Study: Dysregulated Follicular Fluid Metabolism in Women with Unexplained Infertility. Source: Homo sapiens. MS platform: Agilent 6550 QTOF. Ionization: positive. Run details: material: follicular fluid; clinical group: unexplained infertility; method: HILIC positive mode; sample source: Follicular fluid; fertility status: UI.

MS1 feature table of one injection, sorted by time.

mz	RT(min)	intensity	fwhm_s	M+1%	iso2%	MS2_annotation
423.1658	4.57	1.1e5	16	24	30
405.1553	4.57	1.5e4	12	-	-
814.6249	4.57	1.4e4	24	43	21	PC 38:2, C46H88NO8P [M+H]+
207.0896	4.57	1.3e4	12	-	-
263.1030	4.57	1.3e4	66	18	-
300.2137	4.57	1.1e4	21	-	-
202.1416	4.57	1.0e4	21	-	-
288.2141	4.62	8.9e4	19	16	-
281.1027	4.62	4.2e4	19	16	34
312.2135	4.62	2.6e4	22	-	-
297.1448	4.62	1.5e4	56	20	-
251.0320	4.62	1.5e4	16	-	-
143.1524	4.62	1.3e4	77	-	-
310.1984	4.69	8.8e4	30	20	-
286.1984	4.69	5.6e4	24	16	-
382.4117	4.69	1.4e4	43	28	-
369.2152	4.69	1.0e4	18	-	-
269.1236	4.74	7.7e4	15	15	-
121.0380	4.74	5.2e4	27	7	-
518.3169	4.74	2.7e4	38	32	-
157.1426	4.74	1.6e4	30	-	-
230.1841	4.74	1.2e4	35	-	-
112.8944	4.74	1.2e4	30	-	-
434.2368	4.80	3.3e4	44	25	-
505.2721	4.80	1.6e4	44	33	-
448.2533	4.80	1.1e4	44	30	-
319.0577	4.80	1.1e4	14	-	-
285.0980	4.87	9.9e5	18	14	7
188.0690	4.87	9.4e5	22	11	1
247.1422	4.87	7.7e5	18	14	1	C14H19N2O2+
118.0636	4.87	1.7e5	18	9	-
144.0790	4.87	1.4e5	18	9	-
146.0585	4.87	1.1e5	18	8	-
524.3662	4.87	1.1e5	27	25	5	LPC 18:0, C26H54NO7P [M+H]+
226.0239	4.87	7.0e4	18	11	7
522.3498	4.87	6.2e4	27	25	-	C26H53NO7P+
306.1894	4.87	5.6e4	20	18	45
170.0579	4.87	4.1e4	22	13	-
544.3342	4.87	3.5e4	25	29	-	C28H51NO7P+
117.0559	4.87	3.1e4	22	-	-
143.0714	4.87	2.6e4	22	-	-
115.0528	4.87	2.1e4	22	-	-
531.2318	4.87	2.0e4	15	-	-
546.3481	4.87	1.9e4	25	39	-
582.2907	4.87	1.6e4	15	33	-
142.0630	4.87	1.4e4	22	-	-
496.3363	4.92	7.0e5	23	25	4	LPC 16:0, C24H50NO7P [M+H]+
520.3343	4.92	7.5e4	23	26	-
562.3230	4.92	6.2e4	20	26	-
558.2908	4.92	4.2e4	16	27	-
260.1831	4.92	3.7e4	26	13	-
560.3069	4.92	3.7e4	20	30	-
494.3187	4.92	1.5e4	26	44	-
534.2922	4.99	5.2e5	20	24	9
468.3037	4.99	1.4e4	23	-	-
265.0211	4.99	1.2e4	15	-	-
532.2749	4.99	1.1e4	16	-	-
206.9802	5.07	2.7e5	17	-	-
208.9783	5.07	3.5e4	17	-	-
191.0061	5.07	1.2e4	20	-	-
158.1160	5.21	1.3e5	26	8	-
246.1674	5.21	7.9e4	22	-	-
379.1741	5.21	4.4e4	26	20	11
450.2106	5.21	4.2e4	26	20	12
196.0712	5.21	3.9e4	21	-	-
521.2478	5.21	2.1e4	29	28	17
564.2903	5.21	1.9e4	26	33	-
493.2535	5.21	1.6e4	22	30	-
479.2967	5.21	1.5e4	44	34	-
382.2453	5.21	1.5e4	31	29	-
635.3284	5.21	1.1e4	26	37	-
607.3373	5.21	1.0e4	22	-	-
192.9644	5.27	3.7e4	17	-	-
394.2447	5.27	3.6e4	31	22	-
455.2967	5.27	3.4e4	26	27	8
347.0843	5.27	3.4e4	12	-	-
363.2002	5.27	3.3e4	26	-	-
212.8491	5.27	2.6e4	31	-	-
331.0892	5.27	2.4e4	17	-	-
465.2809	5.27	2.4e4	31	31	-
526.3337	5.27	2.1e4	31	34	-
426.2710	5.27	1.9e4	61	-	-
280.1507	5.27	1.7e4	17	26	-
408.2601	5.27	1.4e4	31	32	-
469.3115	5.27	1.4e4	35	33	-
477.2802	5.27	1.4e4	22	32	-
540.3494	5.27	1.3e4	35	-	-
406.2431	5.27	1.1e4	26	-	-
508.3220	5.27	1.1e4	26	-	-
271.2212	5.27	1.1e4	49	-	-
497.3112	5.27	1.0e4	17	-	-
341.2188	5.35	7.7e4	26	19	5
412.2553	5.35	4.3e4	31	27	7
569.3741	5.35	1.7e4	26	33	-
483.2929	5.35	1.5e4	48	-	-
384.2598	5.35	1.4e4	31	36	-
200.1848	5.35	1.3e4	31	-	-
583.3900	5.35	1.3e4	21	35	-
160.1788	5.35	1.2e4	26	-	-
654.4269	5.35	1.1e4	26	34	-
640.4117	5.35	1.1e4	21	35	-
581.3740	5.35	1.1e4	29	-	-
410.2746	5.35	1.0e4	26	43	-
681.5715	5.35	1.0e4	18	-	-
196.8749	5.42	1.0e4	39	-	-
232.1526	5.51	4.6e5	17	11	-
182.0559	5.51	9.2e4	17	-	-
350.1706	5.51	2.4e4	49	24	-
336.1554	5.51	1.4e4	49	20	-
252.1599	5.51	1.2e4	53	22	-
144.1004	5.56	2.8e6	22	6	1
319.1623	5.56	6.2e4	18	-	-
304.2089	5.56	5.8e4	14	-	-
279.1344	5.56	3.9e4	49	16	-
320.1611	5.56	2.3e4	45	15	-
166.0821	5.56	2.2e4	18	-	-
132.1001	5.56	1.9e4	25	-	-
297.1447	5.56	1.6e4	26	-	-
111.0521	5.56	1.5e4	18	-	-
263.1029	5.56	1.2e4	26	-	-
131.1161	5.56	1.1e4	18	-	-
334.1761	5.56	1.0e4	53	-	-
116.0692	5.56	1.0e4	12	-	-
438.1662	5.64	9.6e5	17	-	-
282.1168	5.64	1.9e4	17	-	-
150.0755	5.64	1.4e4	20	-	-
349.0803	5.64	1.4e4	47	-	-
302.1936	5.71	2.3e5	27	16	-
156.0401	5.78	1.2e5	18	5	7
241.1519	5.78	2.5e4	23	16	-
118.0863	5.83	1.2e7	18	7	1
229.1527	5.83	4.1e5	18	12	1
235.1626	5.83	5.7e4	15	-	-
130.0848	5.83	2.7e4	28	-	-
218.1367	5.89	4.8e5	10	11	-
140.0668	5.95	7.7e5	17	5	-
370.4125	5.95	3.1e5	17	25	-
257.1442	5.95	4.2e4	17	-	-
296.3283	5.95	3.0e4	17	-	-
341.2183	5.95	1.3e4	20	-	-
362.9229	6.02	2.5e4	28	-	-
566.8834	6.02	1.3e4	28	-	-
634.8705	6.02	1.3e4	23	-	-
838.8316	6.02	1.2e4	23	-	-
226.9493	6.11	9.7e4	28	3	1
430.9097	6.11	2.7e4	28	8	-
702.8573	6.11	1.4e4	23	12	-
498.8963	6.11	1.2e4	28	-	-
770.8441	6.11	1.1e4	23	14	-
906.8179	6.11	1.1e4	23	14	-
158.9623	6.16	4.3e4	28	3	-
176.0635	6.26	3.0e4	18	-	-
215.0983	6.34	1.1e5	19	8	-
186.9096	6.34	2.3e4	27	-	-
520.3205	6.34	2.1e4	24	38	-
204.1212	6.41	1.7e6	18	9	-
164.9280	6.41	7.0e4	45	-	-
226.1026	6.41	3.0e4	18	-	-
427.3019	6.41	2.9e4	18	27	-
541.3799	6.41	2.2e4	18	-	-
145.0476	6.41	2.1e4	14	-	-
498.3385	6.41	2.1e4	21	-	-
449.2836	6.41	2.0e4	24	27	-
591.3577	6.41	1.7e4	30	-	-
634.3988	6.41	1.7e4	19	40	21
612.4164	6.41	1.6e4	18	-	-
563.3622	6.41	1.6e4	19	47	23
470.3437	6.41	1.5e4	18	-	-
569.3755	6.41	1.4e4	21	-	-
167.0294	6.41	1.4e4	18	-	-
347.3207	6.41	1.3e4	18	-	-
705.4357	6.41	1.2e4	19	-	-
584.4208	6.41	1.2e4	18	-	-
326.2611	6.41	1.2e4	24	-	-
283.2200	6.41	1.1e4	30	-	-
677.4404	6.41	1.1e4	19	-	-
655.4580	6.41	1.0e4	18	-	-
243.2266	6.41	1.0e4	18	-	-
369.3027	6.41	1.0e4	19	-	-
341.2191	6.48	2.1e4	24	23	-
142.9463	6.48	1.5e4	57	-	-
188.1263	6.48	1.3e4	12	-	-
113.1059	6.48	1.2e4	42	-	-
455.2967	6.48	1.0e4	28	-	-
265.1187	6.57	1.6e4	34	-	-
334.1763	6.57	1.2e4	71	26	-
362.1686	6.57	1.1e4	24	-	-
305.1115	6.61	3.4e5	15	13	-
234.0746	6.61	2.8e5	15	-	-
376.1479	6.61	1.3e5	18	18	-
245.0722	6.61	1.2e5	18	-	-
320.1596	6.61	6.3e4	22	19	-
391.1958	6.61	6.1e4	18	20	-
350.1708	6.61	5.9e4	30	20	-
419.1902	6.61	5.6e4	15	-	-
348.1529	6.61	4.9e4	15	-	-
336.1556	6.61	4.9e4	26	17	-
322.1761	6.61	4.6e4	22	19	-
462.2323	6.61	4.5e4	18	21	-
188.1735	6.61	4.3e4	26	-	-
